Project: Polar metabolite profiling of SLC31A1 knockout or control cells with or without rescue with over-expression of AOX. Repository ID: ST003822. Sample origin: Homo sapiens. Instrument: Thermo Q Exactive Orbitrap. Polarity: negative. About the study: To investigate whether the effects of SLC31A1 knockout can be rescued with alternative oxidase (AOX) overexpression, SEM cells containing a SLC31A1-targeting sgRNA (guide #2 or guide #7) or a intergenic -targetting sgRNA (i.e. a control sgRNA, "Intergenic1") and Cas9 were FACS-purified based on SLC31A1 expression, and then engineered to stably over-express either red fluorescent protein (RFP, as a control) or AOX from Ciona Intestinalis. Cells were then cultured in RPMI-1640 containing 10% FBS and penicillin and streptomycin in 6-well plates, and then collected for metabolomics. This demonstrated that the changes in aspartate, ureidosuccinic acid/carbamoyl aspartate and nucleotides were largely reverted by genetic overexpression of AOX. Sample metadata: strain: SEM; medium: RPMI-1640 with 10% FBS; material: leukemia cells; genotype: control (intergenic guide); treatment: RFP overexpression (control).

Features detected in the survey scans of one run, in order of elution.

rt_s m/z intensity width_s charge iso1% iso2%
93 266.033 1.3e5 14 - - -
93 334.002 1.3e5 6 - - -
93 289.024 1.2e5 8 - - -
93 279.234 1.1e5 10 - - -
93 316.012 8.5e4 12 - - -
93 416.948 8.2e4 6 - - -
94 260.993 6.3e5 8 - - -
94 224.003 4.2e5 11 - - -
94 456.966 2.3e5 6 - - -
94 383.000 2.0e5 9 - - -
94 347.035 1.7e6 11 1 23 -
94 155.993 1.2e6 25 - - -
94 265.029 1.0e6 13 - - -
94 180.013 6.7e5 15 - - -
94 868.578 6.6e5 16 - - -
94 243.017 6.0e5 9 - - -
94 420.034 4.4e5 14 1 29 -
94 123.999 3.8e5 30 - - -
94 365.991 3.4e5 7 - - -
94 168.967 3.2e5 12 - - -
94 305.019 2.9e5 12 - - -
94 455.972 2.7e5 11 - - -
94 185.969 2.5e5 13 - - -
94 426.998 2.4e5 10 - - -
94 229.017 2.2e5 7 - - -
94 94.753 2.2e5 12 - - -
94 105.751 2.1e5 13 - - -
94 290.991 2.1e5 10 - - -
94 336.328 1.8e5 13 - - -
94 318.999 1.4e5 16 - - -
94 309.985 1.2e5 13 - - -
94 253.217 1.1e5 21 - - -
94 168.984 9.4e4 6 - - -
94 373.992 8.2e4 6 - - -
94 392.029 8.0e4 12 - - -
96 408.981 9.2e5 9 1 14 17
96 275.980 8.2e5 10 - - -
96 248.080 4.9e5 11 2 24 -
96 447.136 4.1e5 10 - - -
96 426.990 2.1e5 11 - - -
96 698.563 1.1e5 13 - - -
96 138.020 7.5e5 28 - - -
96 422.974 6.7e5 12 - - -
96 842.564 5.2e5 16 - - -
96 844.578 4.0e5 19 1 40 -
96 819.564 3.8e5 21 - - -
96 151.981 3.3e5 12 - - -
96 894.593 2.4e5 15 - - -
96 274.003 2.4e5 11 - - -
96 122.991 2.3e5 15 - - -
96 828.581 2.1e5 16 - - -
96 799.258 2.0e5 7 - - -
96 351.005 1.9e5 6 - - -
96 336.013 1.8e5 9 - - -
96 892.578 1.7e5 15 - - -
96 393.022 1.7e5 30 - - -
96 724.530 1.4e5 9 - - -
96 388.062 1.4e5 7 - - -
96 277.991 1.4e5 11 - - -
96 308.991 1.2e5 12 - - -
96 816.544 1.2e5 9 - - -
96 288.016 1.2e5 6 - - -
96 225.011 1.2e5 7 - - -
96 131.035 1.1e5 49 - - -
96 229.987 1.0e5 12 - - -
96 154.984 9.9e4 7 - - -
96 241.073 9.0e4 6 - - -
97 337.013 1.8e5 13 - - -
97 870.594 6.1e5 27 1 55 -
97 212.003 4.2e5 25 - - -
97 798.255 3.2e5 12 - - -
97 843.567 2.7e5 16 - - -
97 751.555 2.4e5 52 - - -
97 866.562 1.6e5 18 - - -
97 854.600 1.4e5 19 - - -
97 239.129 1.3e5 5 - - -
97 699.502 1.2e5 8 - - -
97 176.029 1.1e5 21 - - -
97 163.077 8.1e4 6 - - -
97 285.263 7.8e4 5 - - -
97 307.156 7.7e4 7 - - -
99 223.029 1.0e5 9 - - -
99 309.171 8.5e5 10 1 17 -
99 793.549 5.2e5 22 - - -
99 528.274 2.5e5 10 - - -
99 872.608 1.8e5 31 - - -
99 778.567 1.7e5 22 - - -
99 332.975 8.0e4 43 - - -
100 269.140 1.7e5 7 - - -
100 846.595 1.2e6 27 - - -
100 792.545 1.1e6 22 - - -
100 818.561 8.0e5 22 - - -
100 869.583 3.1e5 18 - - -
100 794.556 2.3e5 22 - - -
100 806.561 1.7e5 16 - - -
100 153.992 1.2e5 10 - - -
100 251.483 1.1e5 7 - - -
100 856.615 1.0e5 27 - - -
100 714.512 9.0e4 7 - - -
100 344.980 9.0e4 7 - - -
100 761.553 8.7e4 15 - - -
102 821.580 9.1e5 43 1 31 -
102 763.567 7.0e5 21 - - -
102 847.598 6.1e5 25 - - -
102 258.008 2.2e5 10 - - -
102 210.041 1.6e5 25 - - -
102 205.160 1.4e5 45 - - -
102 860.617 1.3e5 15 1 67 -
102 226.030 1.3e5 12 - - -
102 171.067 1.1e5 42 - - -
102 211.134 9.5e4 31 - - -
102 749.540 9.0e4 21 - - -
102 776.559 8.9e4 10 - - -
102 616.475 8.5e4 16 - - -
102 209.155 7.8e4 7 - - -
103 764.570 3.4e5 19 - - -
103 804.582 9.5e4 24 - - -
103 145.051 7.9e4 30 - - -
106 498.289 1.0e5 15 - - -
106 154.996 1.3e5 7 - - -
106 193.053 1.2e5 21 - - -
106 96.970 1.1e5 36 - - -
106 765.574 9.6e4 18 - - -
106 582.343 9.0e4 8 - - -
106 353.976 7.4e4 6 - - -
107 333.092 7.8e5 22 1 18 -
107 584.359 2.4e5 10 1 45 -
108 350.015 1.8e5 18 - - -
108 556.328 1.3e5 9 - - -
108 379.203 1.2e5 5 - - -
108 423.227 1.1e5 5 - - -
108 111.020 1.0e5 33 - - -
108 834.590 9.7e4 24 - - -
108 850.616 7.8e4 21 - - -
109 379.073 9.9e4 9 - - -
109 832.575 8.6e4 19 - - -
109 790.550 8.5e4 6 - - -
110 379.047 2.4e5 10 - - -
111 289.102 3.1e5 22 - - -
111 849.614 2.6e5 54 - - -
111 349.979 2.2e5 12 - - -
111 743.547 1.6e5 49 - - -
111 233.155 7.9e4 49 - - -
112 456.973 3.0e5 13 1 31 42
112 192.049 1.2e6 24 - - -
112 350.985 1.8e5 36 - - -
112 806.597 1.5e5 40 - - -
112 185.155 1.3e5 46 - - -
112 551.959 9.3e4 18 - - -
112 199.134 8.0e4 30 - - -
113 550.963 1.9e5 13 - - -
114 251.483 1.0e5 13 - - -
114 639.902 8.5e4 17 - - -
114 142.999 7.4e4 30 - - -
115 848.609 4.9e5 58 - - -
115 135.030 4.7e5 15 - - -
115 84.009 7.7e4 18 - - -
116 354.963 9.3e4 13 - - -
117 171.139 5.0e5 51 - - -
120 157.124 1.5e6 49 1 11 -
120 323.035 1.3e5 16 - - -
120 198.955 7.7e4 9 - - -
121 279.045 3.4e5 24 - - -
121 482.255 1.0e5 45 - - -
121 212.012 1.8e5 18 - - -
121 129.031 8.2e4 34 - - -
123 80.965 6.1e5 181 - - -
123 201.114 9.2e4 33 - - -
123 130.931 9.0e4 25 - - -
124 143.108 9.6e5 45 - - -
124 209.010 4.2e5 12 - - -
124 457.054 3.7e5 10 - - -
124 506.980 1.9e5 23 - - -
124 243.180 1.7e5 16 - - -
124 168.984 1.0e5 21 - - -
124 154.996 9.9e4 7 - - -
126 197.997 2.1e5 12 - - -
126 350.015 1.5e5 13 - - -
126 422.958 1.5e5 7 - - -
126 185.987 1.1e5 12 - - -
126 422.760 9.1e4 4 - - -
126 277.991 8.4e4 3 - - -
126 790.553 7.9e4 19 - - -
126 94.115 7.8e4 9 - - -
126 297.896 7.6e4 10 - - -
126 334.002 7.4e4 13 - - -
127 242.177 1.1e6 21 - - -
127 378.968 1.8e5 9 - - -
127 295.899 1.5e5 10 - - -
127 393.982 1.0e5 16 - - -
127 448.308 8.4e4 9 - - -
127 423.074 8.4e4 10 - - -
127 379.073 8.2e4 9 - - -
127 129.092 8.3e5 36 - - -
127 744.559 2.5e5 49 - - -
127 346.051 1.4e5 10 - - -
127 383.000 1.3e5 12 - - -
127 426.989 1.2e5 10 1 21 -
127 153.991 1.1e5 18 - - -
127 458.058 1.0e5 9 - - -
